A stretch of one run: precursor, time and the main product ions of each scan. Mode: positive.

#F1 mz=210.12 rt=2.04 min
# MZ	rel_int
70.17	8
88.16	4
100.16	10
123.08	13
210.12	100

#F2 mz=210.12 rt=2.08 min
# MZ	rel_int
70.17	11
88.16	5
123.08	14
154.13	4
210.12	100

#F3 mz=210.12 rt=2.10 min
# MZ	rel_int
70.17	13
100.16	7
123.08	13
154.13	4
210.12	100

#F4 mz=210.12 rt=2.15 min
# MZ	rel_int
70.17	12
98.14	5
100.16	8
123.08	10
210.12	100

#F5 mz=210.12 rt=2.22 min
# MZ	rel_int
70.17	10
88.16	7
123.08	12
154.13	4
210.12	100

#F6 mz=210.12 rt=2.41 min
# MZ	rel_int
70.17	15
88.16	7
123.08	16
210.12	100

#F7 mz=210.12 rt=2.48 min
# MZ	rel_int
70.17	15
100.16	8
123.08	10
210.12	100

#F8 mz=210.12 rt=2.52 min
# MZ	rel_int
70.17	15
100.16	10
123.08	15
210.12	100

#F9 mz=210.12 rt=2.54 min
# MZ	rel_int
70.17	19
88.16	5
123.08	14
154.13	7
210.12	100

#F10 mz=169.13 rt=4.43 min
# MZ	rel_int
115.13	15
142.13	4
169.13	100

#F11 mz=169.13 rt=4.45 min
# MZ	rel_int
115.13	15
142.13	4
169.13	100

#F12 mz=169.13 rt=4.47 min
# MZ	rel_int
115.13	14
142.13	4
169.13	100

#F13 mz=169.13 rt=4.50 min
# MZ	rel_int
115.13	15
142.13	4
169.13	100

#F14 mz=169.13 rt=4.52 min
# MZ	rel_int
115.13	16
142.13	4
169.13	100

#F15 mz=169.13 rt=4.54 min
# MZ	rel_int
115.13	15
140.11	1
142.13	4
169.13	100

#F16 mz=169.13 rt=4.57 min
# MZ	rel_int
115.13	15
142.13	4
169.13	100

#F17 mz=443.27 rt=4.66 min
# MZ	rel_int
70.17	5
232.10	36
233.16	100
251.17	12

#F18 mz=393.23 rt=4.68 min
# MZ	rel_int
70.17	9
84.17	8
112.15	27
128.17	67
231.21	20
271.19	22
273.21	100
357.21	7
391.22	12
393.23	22

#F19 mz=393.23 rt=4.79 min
# MZ	rel_int
72.18	14
86.19	23
114.16	67
128.17	55
150.15	5
216.16	9
231.20	22
273.21	100
393.23	21

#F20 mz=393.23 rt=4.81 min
# MZ	rel_int
72.18	11
86.19	26
114.16	51
128.17	62
216.16	7
230.17	6
231.20	21
273.21	100
309.20	7
393.23	18

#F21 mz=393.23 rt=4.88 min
# MZ	rel_int
72.18	20
86.19	18
114.17	99
128.17	11
150.15	7
174.16	5
216.16	14
231.21	27
273.21	100
393.23	20

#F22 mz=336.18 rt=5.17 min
# MZ	rel_int
86.19	5
136.13	100
204.17	66
336.18	55

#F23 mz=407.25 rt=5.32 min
# MZ	rel_int
86.19	30
128.17	100
164.16	5
230.17	11
287.22	88
407.25	16

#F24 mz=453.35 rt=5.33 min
# MZ	rel_int
83.18	3
100.19	44
111.12	5
182.20	20
210.19	36
226.23	10
326.30	7
453.35	100

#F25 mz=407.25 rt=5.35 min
# MZ	rel_int
86.19	30
100.19	7
128.17	100
174.16	4
230.17	14
245.22	15
287.22	76
407.25	16

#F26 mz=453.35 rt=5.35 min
# MZ	rel_int
100.19	45
128.14	5
182.20	20
210.19	38
226.23	12
326.30	7
453.35	100

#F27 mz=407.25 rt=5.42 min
# MZ	rel_int
86.19	34
128.17	100
174.16	3
230.17	13
287.22	77
407.25	15

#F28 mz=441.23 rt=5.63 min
# MZ	rel_int
86.19	26
128.17	100
162.15	4
166.14	4
230.17	13
279.20	15
321.20	72
441.23	12

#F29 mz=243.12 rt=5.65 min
# MZ	rel_int
103.13	3
145.14	10
170.12	15
172.14	55
198.11	59
243.12	100

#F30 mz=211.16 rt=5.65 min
# MZ	rel_int
100.16	4
182.13	92
211.16	100

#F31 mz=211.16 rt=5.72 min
# MZ	rel_int
182.13	94
211.16	100

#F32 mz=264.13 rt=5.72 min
# MZ	rel_int
182.14	4
215.12	46
228.12	14
246.13	100
264.13	29

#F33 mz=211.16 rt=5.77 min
# MZ	rel_int
182.13	98
211.16	100

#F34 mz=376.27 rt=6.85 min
# MZ	rel_int
125.14	4
209.17	15
292.23	16
376.27	100

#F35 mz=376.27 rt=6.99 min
# MZ	rel_int
125.14	4
209.17	16
292.23	15
376.27	100

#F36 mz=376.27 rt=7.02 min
# MZ	rel_int
125.14	4
209.17	16
292.23	16
302.21	13
376.27	100

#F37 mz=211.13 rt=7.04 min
# MZ	rel_int
115.13	7
142.13	4
167.11	10
169.13	58
193.12	41
211.13	100

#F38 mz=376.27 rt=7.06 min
# MZ	rel_int
125.14	4
209.17	18
292.23	17
376.27	100

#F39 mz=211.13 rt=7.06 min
# MZ	rel_int
140.11	3
167.11	11
169.13	55
193.12	50
211.13	100

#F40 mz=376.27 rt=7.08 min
# MZ	rel_int
125.14	4
209.17	14
292.23	14
376.27	100

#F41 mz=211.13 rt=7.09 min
# MZ	rel_int
115.13	3
167.11	13
169.13	50
193.12	46
211.13	100

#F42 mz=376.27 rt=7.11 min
# MZ	rel_int
125.14	4
209.17	20
292.23	19
302.21	15
376.27	100

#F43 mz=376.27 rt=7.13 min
# MZ	rel_int
125.14	4
209.17	17
292.23	16
376.27	100

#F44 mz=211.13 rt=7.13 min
# MZ	rel_int
115.13	4
167.11	13
169.13	57
193.12	45
211.13	100

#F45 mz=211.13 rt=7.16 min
# MZ	rel_int
115.13	4
167.11	12
169.13	56
193.12	46
211.13	100

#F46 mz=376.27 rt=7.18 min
# MZ	rel_int
125.14	3
209.17	19
275.20	9
292.23	19
302.21	16
376.27	100

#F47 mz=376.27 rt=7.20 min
# MZ	rel_int
126.12	4
209.17	13
292.22	18
302.21	13
376.27	100

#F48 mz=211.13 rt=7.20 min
# MZ	rel_int
115.13	2
167.11	11
169.13	59
193.12	44
211.13	100

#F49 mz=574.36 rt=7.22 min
# MZ	rel_int
72.18	41
136.14	95
171.20	61
185.21	26
199.19	78
213.20	26
235.18	78
249.19	23
263.17	66
574.36	100

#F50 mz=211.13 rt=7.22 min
# MZ	rel_int
115.13	3
140.11	2
167.11	11
169.13	53
193.12	47
211.13	100

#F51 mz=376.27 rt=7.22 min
# MZ	rel_int
125.14	2
209.17	16
292.23	15
376.27	100

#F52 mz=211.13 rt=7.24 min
# MZ	rel_int
115.13	3
140.11	2
167.11	10
169.13	55
193.12	45
211.13	100

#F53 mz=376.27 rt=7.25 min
# MZ	rel_int
125.14	4
209.17	12
292.23	16
302.21	15
376.27	100

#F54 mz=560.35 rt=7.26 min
# MZ	rel_int
72.18	45
136.14	89
171.20	78
199.19	96
235.18	100
263.17	76
298.24	13
362.22	16
461.28	35
560.35	98

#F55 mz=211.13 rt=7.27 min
# MZ	rel_int
115.13	3
167.11	9
169.13	51
193.12	42
211.13	100

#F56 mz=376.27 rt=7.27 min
# MZ	rel_int
125.14	3
209.17	16
275.20	8
292.23	14
302.21	12
376.27	100

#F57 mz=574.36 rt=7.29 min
# MZ	rel_int
72.18	27
136.14	62
171.20	54
199.19	61
235.18	64
249.19	21
263.17	42
277.18	16
475.30	19
574.36	100

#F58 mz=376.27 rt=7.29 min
# MZ	rel_int
126.12	2
209.17	15
292.23	16
376.27	100

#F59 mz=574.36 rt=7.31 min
# MZ	rel_int
72.18	34
136.14	77
171.20	59
185.21	26
199.19	71
235.18	80
249.19	21
263.17	60
277.18	21
574.36	100

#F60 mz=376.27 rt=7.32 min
# MZ	rel_int
125.14	3
209.17	16
218.17	9
275.20	8
292.23	19
302.21	15
376.27	100

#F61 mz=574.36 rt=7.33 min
# MZ	rel_int
72.18	42
86.19	32
136.14	96
171.20	59
185.21	27
199.19	85
213.20	27
235.18	86
263.17	68
574.36	100

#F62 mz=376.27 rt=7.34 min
# MZ	rel_int
125.14	4
209.17	16
218.17	8
275.20	11
292.23	18
302.21	14
376.27	100

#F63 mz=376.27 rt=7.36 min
# MZ	rel_int
125.14	4
209.17	12
292.23	20
302.21	15
376.27	100

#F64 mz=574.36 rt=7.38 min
# MZ	rel_int
72.18	37
136.14	81
171.20	54
185.21	27
199.19	79
235.18	78
249.19	23
263.17	60
277.18	21
574.36	100

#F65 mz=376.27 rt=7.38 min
# MZ	rel_int
125.14	3
209.17	19
218.17	8
275.20	9
292.23	18
302.21	14
376.27	100

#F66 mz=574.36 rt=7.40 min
# MZ	rel_int
72.18	33
86.19	29
136.14	85
171.20	59
185.21	28
199.19	81
235.18	77
249.19	25
263.17	64
574.36	100

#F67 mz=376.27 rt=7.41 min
# MZ	rel_int
125.14	3
209.17	15
218.17	9
275.20	11
292.23	16
302.21	14
376.27	100

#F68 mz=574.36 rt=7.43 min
# MZ	rel_int
72.18	37
86.19	25
136.14	82
171.20	60
185.21	25
199.19	82
235.18	78
249.19	26
263.17	64
574.36	100

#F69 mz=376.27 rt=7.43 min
# MZ	rel_int
125.14	4
209.17	16
218.17	7
275.20	8
292.23	16
302.21	15
376.27	100

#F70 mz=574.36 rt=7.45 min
# MZ	rel_int
72.18	35
136.14	86
171.20	56
185.21	26
199.19	75
235.18	81
249.19	29
263.17	64
475.30	23
574.36	100

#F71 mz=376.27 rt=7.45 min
# MZ	rel_int
209.17	13
218.17	7
275.20	9
292.23	18
302.21	14
376.27	100

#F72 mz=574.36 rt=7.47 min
# MZ	rel_int
72.18	43
86.19	31
136.14	85
171.20	57
185.21	29
199.19	77
235.18	83
249.19	28
263.17	71
574.36	100

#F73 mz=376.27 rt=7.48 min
# MZ	rel_int
126.12	4
209.17	17
218.17	8
292.23	16
302.21	13
376.27	100

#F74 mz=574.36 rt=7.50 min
# MZ	rel_int
72.18	36
86.19	27
136.14	81
171.20	52
185.21	28
199.19	75
235.18	83
249.19	26
263.17	61
574.36	100

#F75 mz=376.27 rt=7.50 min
# MZ	rel_int
125.14	3
209.17	16
218.17	8
275.20	9
292.23	18
302.21	14
376.27	100

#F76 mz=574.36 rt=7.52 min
# MZ	rel_int
72.18	37
136.14	86
171.20	58
185.21	28
199.19	76
213.20	23
235.18	82
263.17	68
277.18	24
574.36	100

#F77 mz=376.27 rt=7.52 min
# MZ	rel_int
125.14	3
209.17	16
218.17	8
275.20	10
292.23	16
302.21	16
376.27	100

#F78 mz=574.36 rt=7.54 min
# MZ	rel_int
72.18	30
86.19	27
136.14	78
171.20	57
185.21	25
199.19	75
235.18	81
249.19	27
263.17	63
574.36	100

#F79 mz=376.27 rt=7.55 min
# MZ	rel_int
125.14	5
209.17	15
218.17	8
275.20	9
292.23	18
302.21	14
376.27	100

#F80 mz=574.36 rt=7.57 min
# MZ	rel_int
72.18	35
86.19	29
136.14	76
171.20	56
185.21	25
199.19	74
235.18	74
249.19	24
263.17	65
574.36	100

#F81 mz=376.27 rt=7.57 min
# MZ	rel_int
125.14	4
209.17	16
218.17	7
275.20	10
292.23	19
302.21	15
376.27	100

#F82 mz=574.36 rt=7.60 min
# MZ	rel_int
72.18	32
86.19	24
136.14	76
171.20	54
185.21	25
199.19	73
235.18	71
249.19	24
263.17	60
574.36	100

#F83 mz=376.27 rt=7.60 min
# MZ	rel_int
126.12	4
209.17	17
218.17	8
275.20	9
292.23	21
302.21	17
376.27	100

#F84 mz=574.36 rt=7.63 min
# MZ	rel_int
72.18	38
86.19	28
136.14	83
171.20	59
185.21	29
199.19	80
235.18	81
249.19	29
263.17	67
574.36	100

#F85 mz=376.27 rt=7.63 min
# MZ	rel_int
126.12	3
209.17	16
218.17	8
275.20	8
292.23	17
302.21	14
376.27	100

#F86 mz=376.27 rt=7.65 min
# MZ	rel_int
125.14	4
209.17	20
218.17	8
275.20	10
292.23	20
302.21	15
376.27	100

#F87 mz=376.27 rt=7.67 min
# MZ	rel_int
125.14	3
209.17	19
218.17	8
275.20	9
292.23	22
302.21	18
376.27	100

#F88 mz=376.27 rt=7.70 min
# MZ	rel_int
126.12	4
209.17	20
218.17	10
275.20	9
292.23	22
302.21	17
376.27	100

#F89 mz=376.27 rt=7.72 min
# MZ	rel_int
125.14	3
209.17	21
218.17	9
275.20	10
292.23	21
302.21	18
376.27	100

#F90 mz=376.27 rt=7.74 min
# MZ	rel_int
126.12	4
209.17	18
218.17	10
275.20	10
292.23	21
302.21	17
376.27	100

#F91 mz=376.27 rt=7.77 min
# MZ	rel_int
125.14	5
209.17	19
218.17	9
275.20	9
292.23	20
302.21	17
376.27	100

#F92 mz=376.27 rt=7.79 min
# MZ	rel_int
126.12	4
209.17	19
218.17	9
275.20	10
292.23	20
302.21	16
343.24	1
376.27	100

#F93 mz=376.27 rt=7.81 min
# MZ	rel_int
125.14	4
209.17	18
218.17	9
275.20	11
292.23	21
302.21	16
376.27	100

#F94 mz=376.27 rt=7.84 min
# MZ	rel_int
125.14	3
209.17	19
218.17	9
275.20	10
292.23	20
302.21	18
376.27	100

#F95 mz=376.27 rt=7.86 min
# MZ	rel_int
126.12	3
209.17	18
218.17	9
275.20	11
292.23	21
302.21	18
376.27	100

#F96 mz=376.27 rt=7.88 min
# MZ	rel_int
125.14	4
209.17	18
218.17	9
275.20	11
292.23	20
302.21	17
376.27	100

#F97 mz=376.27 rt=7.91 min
# MZ	rel_int
125.14	3
209.17	17
218.17	8
275.20	10
292.23	21
302.21	16
376.27	100

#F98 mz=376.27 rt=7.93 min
# MZ	rel_int
126.12	3
191.16	2
209.17	17
218.17	9
275.20	9
292.23	19
302.21	17
376.27	100

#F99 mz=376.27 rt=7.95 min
# MZ	rel_int
125.14	4
209.17	17
218.17	8
275.20	9
292.23	20
302.21	16
376.27	100

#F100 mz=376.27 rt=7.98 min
# MZ	rel_int
125.14	4
191.16	2
209.17	18
218.17	10
275.20	11
292.23	20
302.21	16
376.27	100

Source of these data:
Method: positive mode LC-MS/MS
Strain: SCSIO 001680 (strain 63)
Medium: R5A
Run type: medium control
Time: 12 days
Material: culture supernatant and cell pellet extract
Title: Streptomyces sp. SCSIO 001680 associated with nudibranch
